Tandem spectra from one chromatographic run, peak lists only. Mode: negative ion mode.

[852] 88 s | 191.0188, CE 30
111.0090 = 1000

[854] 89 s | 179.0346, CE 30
134.0388 = 1000

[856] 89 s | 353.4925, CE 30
127.0384 = 45; 134.0368 = 104; 135.0446 = 751; 161.0257 = 29; 173.0468 = 31;
179.0349 = 246; 180.0393 = 42; 191.0558 = 1000; 191.1374 = 41; 192.0611 = 53

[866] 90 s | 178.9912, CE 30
134.0374 = 1000

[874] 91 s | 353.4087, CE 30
111.0449 = 34; 127.0397 = 31; 134.0372 = 104; 135.0448 = 914; 155.0348 = 25;
161.0250 = 44; 173.0453 = 41; 179.0350 = 351; 191.0562 = 1000; 191.1343 = 33

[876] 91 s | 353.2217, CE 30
111.0449 = 21; 127.0398 = 29; 134.0371 = 85; 135.0449 = 773; 135.1111 = 23;
161.0242 = 38; 173.0453 = 34; 179.0346 = 316; 191.0560 = 1000; 191.1393 = 26

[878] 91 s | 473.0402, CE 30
191.0549 = 1000; 201.0168 = 250; 375.0671 = 544

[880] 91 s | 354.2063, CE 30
127.0402 = 46; 134.0363 = 112; 135.0443 = 749; 136.0480 = 833; 162.0267 = 42;
173.0458 = 63; 179.0352 = 241; 180.0380 = 336; 191.0560 = 1000; 192.0595 = 783

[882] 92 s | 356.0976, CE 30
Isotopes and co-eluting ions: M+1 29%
136.0475 = 801; 193.0605 = 1000

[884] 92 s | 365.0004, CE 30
108.0214 = 331; 109.0287 = 622; 119.0492 = 240; 120.9957 = 305; 153.0190 = 1000;
210.9916 = 811; 318.1331 = 66

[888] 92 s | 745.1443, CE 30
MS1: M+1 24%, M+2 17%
375.0698 = 1000; 391.0448 = 838

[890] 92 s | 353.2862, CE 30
107.0499 = 20; 111.0448 = 22; 127.0398 = 29; 134.0366 = 111; 135.0448 = 854;
161.0243 = 39; 173.0451 = 25; 179.0347 = 340; 191.0560 = 1000

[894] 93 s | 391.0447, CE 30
179.0346 = 515; 216.9919 = 1000

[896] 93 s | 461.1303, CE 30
167.0346 = 1000

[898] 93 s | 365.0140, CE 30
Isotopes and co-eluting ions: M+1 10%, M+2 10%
108.0213 = 359; 109.0295 = 558; 119.0498 = 470; 120.9963 = 455; 153.0188 = 1000;
210.9919 = 761; 211.8173 = 59

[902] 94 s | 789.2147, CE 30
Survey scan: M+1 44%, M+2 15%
267.0331 = 432; 285.0417 = 691; 517.1187 = 925; 609.1426 = 296; 627.1585 = 787;
789.2139 = 1000

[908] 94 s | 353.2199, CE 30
107.0501 = 25; 127.0391 = 38; 134.0372 = 88; 135.0447 = 851; 135.1107 = 23;
161.0246 = 42; 173.0452 = 43; 179.0349 = 368; 191.0560 = 1000; 191.1480 = 24

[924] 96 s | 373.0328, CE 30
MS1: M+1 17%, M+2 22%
149.0606 = 1000; 161.0239 = 342; 219.0310 = 485

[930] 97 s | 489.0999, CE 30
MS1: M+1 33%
289.0739 = 1000; 375.0658 = 283

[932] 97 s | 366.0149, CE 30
110.0325 = 1000

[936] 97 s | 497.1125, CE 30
125.0251 = 118; 137.0231 = 132; 161.0586 = 54; 245.0825 = 267; 289.0729 = 1000;
341.0904 = 122

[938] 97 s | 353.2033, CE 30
111.0441 = 28; 127.0398 = 30; 134.0366 = 112; 135.0447 = 871; 135.1136 = 36;
161.0253 = 41; 173.0461 = 27; 179.0347 = 353; 191.0558 = 1000; 191.1347 = 31

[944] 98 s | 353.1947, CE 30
107.0499 = 31; 111.0440 = 21; 127.0414 = 31; 134.0367 = 108; 135.0447 = 842;
161.0233 = 36; 173.0460 = 33; 179.0348 = 410; 191.0558 = 1000; 191.1400 = 37

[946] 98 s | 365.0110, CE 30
108.0209 = 282; 109.0293 = 669; 119.0500 = 748; 120.9964 = 807; 153.0190 = 971;
210.9926 = 1000

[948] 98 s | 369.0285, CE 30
109.0280 = 333; 135.0433 = 660; 189.0439 = 368; 207.0499 = 1000

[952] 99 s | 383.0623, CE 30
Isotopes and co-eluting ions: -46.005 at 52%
144.1426 = 558; 237.0402 = 1000

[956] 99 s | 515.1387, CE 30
191.0560 = 1000

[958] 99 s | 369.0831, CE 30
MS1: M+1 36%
207.0503 = 1000

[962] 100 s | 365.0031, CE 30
109.0293 = 497; 119.0501 = 653; 120.9962 = 1000; 153.0180 = 720; 210.9917 = 565

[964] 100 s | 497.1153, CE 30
151.0368 = 95; 245.0830 = 184; 289.0723 = 1000; 341.0919 = 397

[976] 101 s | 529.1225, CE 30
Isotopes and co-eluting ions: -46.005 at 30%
179.0333 = 478; 341.0872 = 1000

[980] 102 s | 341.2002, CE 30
113.0252 = 20; 132.0221 = 29; 132.9999 = 27; 133.0292 = 412; 135.0452 = 149;
161.0242 = 1000; 161.0948 = 34; 177.0554 = 48; 179.0349 = 66; 203.0355 = 38

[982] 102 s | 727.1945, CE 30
145.0508 = 1000

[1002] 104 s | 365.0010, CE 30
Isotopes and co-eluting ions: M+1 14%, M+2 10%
119.0498 = 551; 120.9968 = 1000; 153.0193 = 410; 210.9931 = 201

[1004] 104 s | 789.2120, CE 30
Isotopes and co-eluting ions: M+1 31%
267.0290 = 300; 285.0416 = 626; 447.0926 = 193; 491.1369 = 361; 517.1218 = 996;
579.5583 = 93; 627.1588 = 1000; 789.2142 = 747

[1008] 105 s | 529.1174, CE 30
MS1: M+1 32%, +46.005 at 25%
341.0860 = 1000

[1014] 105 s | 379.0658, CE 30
137.0239 = 261; 161.0256 = 253; 173.0449 = 1000; 303.6522 = 134

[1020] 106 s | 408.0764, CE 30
125.0242 = 1000; 320.8365 = 137

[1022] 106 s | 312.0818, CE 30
173.0457 = 1000

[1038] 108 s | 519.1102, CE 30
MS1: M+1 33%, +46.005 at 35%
289.0724 = 1000

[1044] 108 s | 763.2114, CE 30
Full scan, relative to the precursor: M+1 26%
173.0460 = 1000; 311.0766 = 926

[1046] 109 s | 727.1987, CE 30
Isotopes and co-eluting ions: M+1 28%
199.0255 = 1000

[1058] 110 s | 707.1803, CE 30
162.2487 = 216; 707.1811 = 1000

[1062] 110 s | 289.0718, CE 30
109.0288 = 1000

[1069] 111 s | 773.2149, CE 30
173.0459 = 1000; 311.0771 = 852

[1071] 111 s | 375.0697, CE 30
201.0167 = 1000

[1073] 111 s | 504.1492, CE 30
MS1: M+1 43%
162.0274 = 1000; 179.0345 = 711; 180.0366 = 552; 221.0597 = 203; 384.0987 = 565;
416.0416 = 190

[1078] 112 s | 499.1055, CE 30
341.0893 = 1000

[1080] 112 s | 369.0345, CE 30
173.0480 = 1000

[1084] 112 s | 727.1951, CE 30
175.0248 = 1000

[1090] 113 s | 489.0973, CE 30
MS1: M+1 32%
245.0815 = 380; 289.0702 = 1000

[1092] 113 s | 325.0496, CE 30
109.0279 = 1000

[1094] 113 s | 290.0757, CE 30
123.0446 = 1000

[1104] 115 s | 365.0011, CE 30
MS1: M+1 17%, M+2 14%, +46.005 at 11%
120.9963 = 1000

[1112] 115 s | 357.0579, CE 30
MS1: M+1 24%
119.3332 = 1000

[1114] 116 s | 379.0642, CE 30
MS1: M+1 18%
173.0452 = 1000

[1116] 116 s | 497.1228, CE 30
137.0242 = 187; 203.0711 = 65; 205.0502 = 79; 239.0567 = 101; 245.0819 = 373;
289.0724 = 1000; 341.0906 = 101; 451.1261 = 220

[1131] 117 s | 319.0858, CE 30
125.0231 = 1000; 153.0186 = 773

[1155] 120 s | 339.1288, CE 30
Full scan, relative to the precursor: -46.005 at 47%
177.0193 = 1000

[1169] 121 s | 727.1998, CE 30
175.0222 = 1000

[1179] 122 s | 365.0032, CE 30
119.0485 = 542; 120.9978 = 1000

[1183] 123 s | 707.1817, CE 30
191.0558 = 644; 707.1827 = 1000

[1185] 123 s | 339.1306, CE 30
105.0343 = 119; 133.0291 = 171; 177.0187 = 1000

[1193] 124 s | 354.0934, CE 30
135.0460 = 1000

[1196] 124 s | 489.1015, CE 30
245.0784 = 528; 289.0708 = 1000; 451.1225 = 481

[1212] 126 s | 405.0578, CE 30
207.0509 = 1000

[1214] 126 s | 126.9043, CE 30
126.9084 = 1000

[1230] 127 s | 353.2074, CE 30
111.0439 = 57; 134.0375 = 76; 135.0446 = 1000; 137.0249 = 63; 155.0345 = 23;
161.0242 = 31; 173.0457 = 620; 179.0350 = 430; 191.0558 = 678

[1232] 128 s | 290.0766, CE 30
124.0485 = 1000

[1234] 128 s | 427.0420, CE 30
179.0329 = 1000

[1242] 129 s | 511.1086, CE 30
229.0136 = 1000

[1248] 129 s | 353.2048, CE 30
111.0449 = 52; 113.0226 = 27; 127.0402 = 66; 134.0367 = 78; 135.0446 = 1000;
137.0230 = 46; 161.0243 = 47; 173.0455 = 720; 179.0346 = 408; 191.0561 = 656

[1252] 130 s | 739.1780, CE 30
207.0512 = 1000; 369.0776 = 89; 369.0884 = 128

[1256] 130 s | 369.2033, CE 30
109.0289 = 50; 127.0390 = 24; 129.0183 = 39; 207.0511 = 1000; 207.1328 = 26

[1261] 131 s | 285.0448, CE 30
107.3881 = 106; 119.0496 = 1000; 120.9963 = 414

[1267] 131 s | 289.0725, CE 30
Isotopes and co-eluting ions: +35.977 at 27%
109.0288 = 1000

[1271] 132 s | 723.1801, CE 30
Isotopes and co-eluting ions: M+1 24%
173.0444 = 510; 179.0333 = 185; 259.7809 = 145; 353.0907 = 1000

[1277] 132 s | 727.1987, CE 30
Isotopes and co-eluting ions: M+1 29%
175.0237 = 1000

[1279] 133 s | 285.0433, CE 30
109.0286 = 248; 119.0502 = 1000

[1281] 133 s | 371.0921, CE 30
207.0495 = 552; 208.0520 = 454; 209.0546 = 1000

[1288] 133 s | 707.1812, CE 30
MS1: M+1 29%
173.0446 = 662; 179.0352 = 360; 191.0558 = 748; 353.0870 = 833; 707.1887 = 1000

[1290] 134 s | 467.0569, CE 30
207.0515 = 1000

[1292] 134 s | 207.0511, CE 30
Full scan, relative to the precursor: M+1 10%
129.0195 = 1000

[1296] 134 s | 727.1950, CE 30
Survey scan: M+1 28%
199.0246 = 1000; 709.1837 = 779

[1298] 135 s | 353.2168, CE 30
111.0447 = 63; 127.0391 = 55; 134.0367 = 79; 135.0448 = 1000; 137.0239 = 76;
155.0344 = 83; 161.0251 = 73; 173.0450 = 643; 179.0344 = 426; 191.0559 = 629

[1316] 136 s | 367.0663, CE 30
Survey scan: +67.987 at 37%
137.0241 = 1000

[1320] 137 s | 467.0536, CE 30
207.0516 = 1000

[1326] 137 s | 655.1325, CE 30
120.9977 = 161; 207.0514 = 1000; 375.7350 = 90

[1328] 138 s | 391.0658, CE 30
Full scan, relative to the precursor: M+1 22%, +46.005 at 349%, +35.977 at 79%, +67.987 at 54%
216.9922 = 1000

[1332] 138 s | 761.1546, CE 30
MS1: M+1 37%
391.0644 = 1000

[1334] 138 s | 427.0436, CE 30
201.0187 = 886; 207.0518 = 768; 391.0633 = 1000

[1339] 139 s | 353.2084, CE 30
111.0444 = 51; 134.0369 = 87; 135.0447 = 1000; 135.1129 = 33; 137.0241 = 80;
155.0355 = 40; 173.0452 = 579; 179.0346 = 448; 191.0562 = 637; 335.9825 = 33

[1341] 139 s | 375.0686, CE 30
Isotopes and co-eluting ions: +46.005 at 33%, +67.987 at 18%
177.0203 = 1000

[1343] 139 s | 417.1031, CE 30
152.0114 = 1000

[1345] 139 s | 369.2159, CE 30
109.0290 = 47; 127.0398 = 46; 129.0186 = 60; 135.0453 = 21; 147.0293 = 20;
207.0510 = 1000; 207.1481 = 21

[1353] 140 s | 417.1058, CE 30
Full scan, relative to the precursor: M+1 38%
152.0105 = 1000

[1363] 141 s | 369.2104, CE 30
101.0236 = 25; 109.0288 = 55; 127.0399 = 41; 129.0188 = 66; 135.0451 = 28;
207.0510 = 1000

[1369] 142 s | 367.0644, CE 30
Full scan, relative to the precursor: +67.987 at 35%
137.0235 = 1000; 167.0340 = 287

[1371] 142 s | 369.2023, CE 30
109.0297 = 35; 127.0403 = 50; 129.0185 = 57; 135.0441 = 22; 189.0404 = 21;
207.0510 = 1000; 207.1409 = 44

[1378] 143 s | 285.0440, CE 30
109.0304 = 181; 119.0500 = 1000; 120.9958 = 153

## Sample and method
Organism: Ipomoea batatas
Mass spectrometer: Shimadzu LCMS-9030
Preparation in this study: Leaves ground in liquid nitrogen, extracted with 80% ice-cold methanol, sonicated, centrifuged, filtered (0.22 µm). Reversed-phase C18 UHPLC, Shimadzu LCMS-9030 qTOF, negative mode.
This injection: strain: Bellevue; extract: 80% methanol; method: reversed-phase C18, negative mode, Shimadzu LCMS-9030 qTOF; material: leaves
Study: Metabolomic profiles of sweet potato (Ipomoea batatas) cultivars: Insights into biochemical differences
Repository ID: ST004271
